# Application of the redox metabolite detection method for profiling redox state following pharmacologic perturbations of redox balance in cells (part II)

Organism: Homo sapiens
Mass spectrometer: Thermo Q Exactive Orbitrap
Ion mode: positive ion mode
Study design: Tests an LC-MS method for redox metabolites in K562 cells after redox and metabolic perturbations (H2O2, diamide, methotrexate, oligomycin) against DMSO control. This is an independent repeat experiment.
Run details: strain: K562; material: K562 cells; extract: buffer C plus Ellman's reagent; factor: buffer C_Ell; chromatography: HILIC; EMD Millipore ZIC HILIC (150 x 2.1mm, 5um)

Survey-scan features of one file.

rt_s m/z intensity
154 402.357 1.7e5
154 488.357 1.5e5
154 251.185 1.1e5
154 684.201 9.3e4
154 184.096 9.3e4
154 138.066 9.2e4
154 103.131 8.9e4
154 368.424 8.6e4
154 330.007 7.9e4
156 184.181 2.9e5
156 173.201 1.2e5
156 788.672 1.0e5
156 193.002 9.6e4
156 288.155 8.7e4
156 138.091 8.5e4
156 328.011 8.4e4
156 90.091 7.9e4
156 294.053 7.4e4
156 569.418 6.1e4
158 125.071 2.5e5
158 76.039 1.1e5
158 143.154 1.0e5
159 308.206 4.9e4
160 196.154 6.4e5
160 260.185 5.2e5
160 89.060 4.4e5
160 74.098 2.2e5
160 568.991 1.4e5
160 179.081 1.3e5
160 133.086 1.3e5
160 91.054 1.1e5
160 100.075 1.1e5
160 369.351 9.6e4
160 742.534 8.0e4
160 214.253 7.8e4
160 107.070 6.1e4
162 170.044 7.0e5
162 515.168 5.0e5
162 251.123 4.4e5
162 188.055 3.5e5
162 477.151 1.1e5
162 140.126 8.5e4
162 474.378 8.3e4
162 268.175 7.3e4
162 824.555 6.1e4
164 431.035 4.3e5
164 211.107 2.2e5
164 206.138 1.2e5
164 364.136 8.1e4
164 261.188 7.8e4
164 253.190 7.3e4
167 296.098 2.6e5
167 298.078 2.2e5
167 244.263 2.2e5
167 145.170 1.5e5
167 280.175 1.4e5
167 509.184 1.4e5
167 217.107 1.3e5
167 211.199 1.1e5
167 325.142 9.6e4
167 252.997 8.9e4
167 305.302 7.7e4
167 205.086 6.8e4
169 175.119 5.0e5
169 244.190 2.1e5
169 86.060 1.9e5
169 169.097 1.6e5
169 440.267 1.6e5
169 314.180 1.4e5
169 74.060 9.0e4
169 206.066 8.4e4
169 708.510 7.9e4
169 284.206 7.8e4
169 429.278 6.5e4
171 332.181 1.2e5
171 137.071 1.1e5
171 462.146 8.5e4
173 84.509 7.2e5
173 212.055 9.8e4
173 444.331 8.8e4
173 358.294 7.8e4
175 304.299 3.5e5
175 192.069 3.0e5
175 182.165 1.2e5
175 111.092 1.0e5
175 308.952 9.4e4
175 492.404 6.9e4
175 400.243 5.7e4
177 339.263 9.2e5
177 155.081 8.1e5
177 83.060 7.6e5
177 202.180 6.8e5
177 180.065 6.7e5
177 425.137 6.6e5
177 332.330 5.4e5
177 79.025 4.2e5
177 402.176 3.9e5
177 144.065 3.2e5
177 431.383 3.0e5
177 428.274 2.9e5
177 448.362 2.8e5
177 409.182 2.5e5
177 156.065 2.5e5
177 275.105 2.4e5
177 272.185 2.3e5
177 131.162 2.0e5
177 79.013 2.0e5
177 372.065 1.6e5
177 300.201 1.6e5
177 102.055 1.6e5
177 265.117 1.5e5
177 374.062 1.5e5
177 158.165 1.5e5
177 72.081 1.5e5
177 237.126 1.4e5
177 313.142 1.4e5
177 132.102 1.3e5
177 664.460 1.2e5
177 460.269 9.8e4
177 342.211 8.4e4
180 190.050 6.2e5
180 174.055 6.1e5
180 268.960 5.9e5
180 159.031 5.8e5
180 178.122 3.2e5
180 105.033 2.7e5
180 158.038 2.2e5
180 183.078 2.2e5
180 129.138 2.1e5
180 279.101 2.0e5
180 120.048 1.9e5
180 433.330 1.9e5
180 215.139 1.7e5
180 194.117 1.4e5
180 250.999 1.4e5
180 383.399 1.3e5
180 224.029 1.3e5
180 150.058 1.3e5
180 357.087 9.9e4
180 284.934 9.8e4
180 537.166 9.7e4
180 128.953 9.6e4
180 90.091 8.1e4
180 125.036 6.7e4
182 129.075 7.2e5
182 246.183 5.5e5
182 79.024 4.9e5
182 79.002 4.1e5
182 124.052 3.9e5
182 331.001 2.7e5
182 187.126 1.9e5
182 330.165 1.7e5
182 100.112 1.7e5
182 490.109 1.6e5
182 187.096 1.5e5
182 514.931 1.4e5
182 532.384 1.4e5
182 136.021 1.4e5
182 250.050 1.3e5
182 134.979 1.3e5
182 364.136 1.3e5
182 171.185 1.2e5
182 337.048 1.2e5
182 147.168 1.2e5
182 166.086 9.9e4
182 795.605 9.7e4
182 102.091 7.6e4
184 263.095 6.4e5
184 234.076 5.7e5
184 247.167 3.5e5
184 123.060 2.3e5
184 85.028 2.3e5
184 203.139 1.5e5
184 367.095 1.2e5
184 474.378 9.1e4
186 252.108 4.6e5
186 179.103 2.1e5
186 149.013 1.2e5
186 247.107 1.2e5
186 105.954 1.1e5
186 462.145 1.1e5
186 235.912 1.0e5
188 146.980 7.5e5
188 170.092 3.6e5
188 339.344 1.7e5
188 161.096 1.5e5
188 205.086 9.9e4
188 781.553 8.9e4
188 172.169 7.2e4
188 234.185 6.9e4
188 191.048 6.6e4
190 399.026 3.1e5
190 377.044 1.9e5
190 358.232 1.9e5
190 103.955 1.5e5
190 250.093 1.3e5
190 842.659 1.3e5
190 253.127 1.2e5
190 161.092 1.1e5
190 321.056 1.1e5
190 412.153 1.0e5
190 471.105 9.9e4
190 158.096 9.4e4
190 383.399 9.2e4
190 800.614 8.6e4
190 748.577 8.5e4
190 298.185 8.2e4
190 193.002 7.7e4
190 304.084 7.6e4
190 817.646 7.4e4
190 140.082 6.3e4
190 304.247 6.1e4
193 400.120 2.6e5
193 141.066 1.8e5
193 504.887 1.7e5
193 154.044 1.7e5
193 191.164 1.7e5
193 355.040 1.6e5
193 239.175 1.6e5
193 126.066 1.4e5
193 787.663 1.2e5
193 532.439 1.0e5
193 812.669 9.5e4
193 837.616 9.2e4
193 415.042 8.9e4
193 476.394 8.5e4
193 792.587 8.1e4
193 289.248 7.9e4
193 415.211 7.8e4
193 408.194 7.8e4
193 228.123 7.6e4
193 437.345 7.6e4
193 266.138 7.5e4
193 154.086 6.8e4
193 87.511 6.6e4
193 167.081 6.6e4
193 173.201 6.4e4
193 87.623 6.1e4
193 675.541 4.9e4
195 290.123 5.7e5
195 272.112 2.0e5
195 211.180 7.6e4
195 263.138 7.3e4
195 252.997 6.8e4
197 269.138 3.3e5
197 113.071 3.2e5
197 244.154 2.4e5
197 197.103 1.3e5
197 537.166 1.1e5
197 358.294 7.5e4
197 693.992 6.2e4
197 410.181 6.1e4
197 402.357 5.9e4
197 163.075 5.6e4
197 265.179 5.5e4
197 712.606 5.0e4
199 234.133 4.0e5
199 482.905 3.9e5
199 506.984 1.9e5
199 204.123 1.6e5
199 498.879 9.9e4
199 212.091 7.0e4
199 172.152 6.8e4
199 149.117 6.2e4
199 176.037 6.1e4
199 100.076 5.3e4
201 460.269 9.6e4
201 771.606 6.6e4
201 720.550 6.1e4
203 414.168 3.0e5
203 252.053 2.0e5
203 147.076 1.9e5
203 507.976 1.8e5
203 314.195 1.7e5
203 480.948 1.3e5
203 127.039 1.2e5
203 353.173 1.0e5
203 172.097 1.0e5
203 183.149 9.4e4
203 91.054 7.5e4
203 125.036 7.1e4
203 270.141 5.0e4
205 505.981 9.3e5
205 472.915 3.2e5
205 285.199 2.0e5
205 391.072 1.4e5
205 153.066 1.4e5
205 775.637 1.1e5
205 474.378 9.9e4
205 208.169 9.0e4
205 281.294 7.4e4
208 375.098 7.6e5
208 152.047 5.1e5
208 229.154 3.7e5
208 74.098 2.6e5
208 83.060 1.9e5
208 217.121 1.6e5
208 286.103 1.5e5
208 154.061 1.5e5
208 513.356 1.3e5
208 710.198 1.1e5
208 158.117 9.5e4
208 162.076 9.3e4
208 219.195 8.3e4
208 328.011 7.0e4
208 394.352 6.0e4
208 90.091 6.0e4
210 803.041 2.1e5
210 910.847 1.8e5
210 645.064 1.5e5
210 461.253 1.3e5
210 620.435 1.2e5
210 351.100 1.2e5
210 477.151 1.1e5
210 143.154 1.0e5
210 218.138 8.1e4
212 137.046 8.8e5
212 338.341 6.6e5
212 709.195 3.0e5
212 376.101 2.3e5
212 399.127 1.8e5
212 916.831 1.7e5
212 331.108 1.6e5
212 389.239 1.3e5
212 353.093 9.6e4
212 468.034 8.7e4
212 257.153 7.0e4
214 170.073 7.0e5
214 446.003 4.7e5
214 277.198 3.7e5
214 124.076 2.8e5
214 146.027 2.3e5
214 170.072 2.3e5
214 478.000 2.1e5
214 245.149 1.9e5
214 167.081 1.7e5
214 232.149 1.4e5
214 240.101 1.3e5
214 198.127 1.3e5
214 232.142 1.2e5
214 356.115 1.1e5
214 195.076 8.4e4
214 155.081 6.9e4
216 134.060 7.5e5
216 113.071 5.3e5
216 283.103 4.2e5
216 599.056 4.1e5
216 171.078 3.1e5
216 894.848 2.8e5
216 426.205 2.5e5
216 902.857 2.3e5
216 139.050 2.2e5
216 279.133 2.1e5
216 445.725 1.6e5
216 113.034 1.6e5
216 233.150 1.4e5
216 507.924 1.3e5
216 422.976 1.1e5
216 81.394 8.3e4
218 355.111 6.0e5
218 118.122 4.1e5
218 312.129 3.1e5
218 121.039 3.1e5
218 488.357 1.7e5
218 344.181 1.3e5
218 199.071 1.2e5
218 313.175 1.2e5
218 251.185 1.2e5
218 678.505 1.0e5
218 482.404 1.0e5
218 669.203 1.0e5
218 126.055 8.2e4
218 690.215 6.4e4
218 132.065 6.1e4
220 688.216 7.9e5
220 151.061 7.5e5
220 900.857 7.2e5
220 150.112 4.9e5
220 158.154 2.9e5
220 97.653 1.8e5
220 576.410 1.3e5
220 491.947 1.3e5
220 312.227 1.2e5
220 142.086 1.2e5
220 235.169 1.2e5
220 281.295 9.7e4
220 145.170 9.2e4
220 328.011 8.7e4
220 97.100 7.4e4
220 97.763 7.2e4
220 97.764 7.2e4
222 449.968 8.8e5
222 532.014 8.4e5
222 662.020 5.5e5
222 502.040 5.2e5
222 474.044 3.1e5
222 111.493 2.3e5
222 97.651 1.5e5
222 209.101 1.1e5
222 179.107 1.0e5
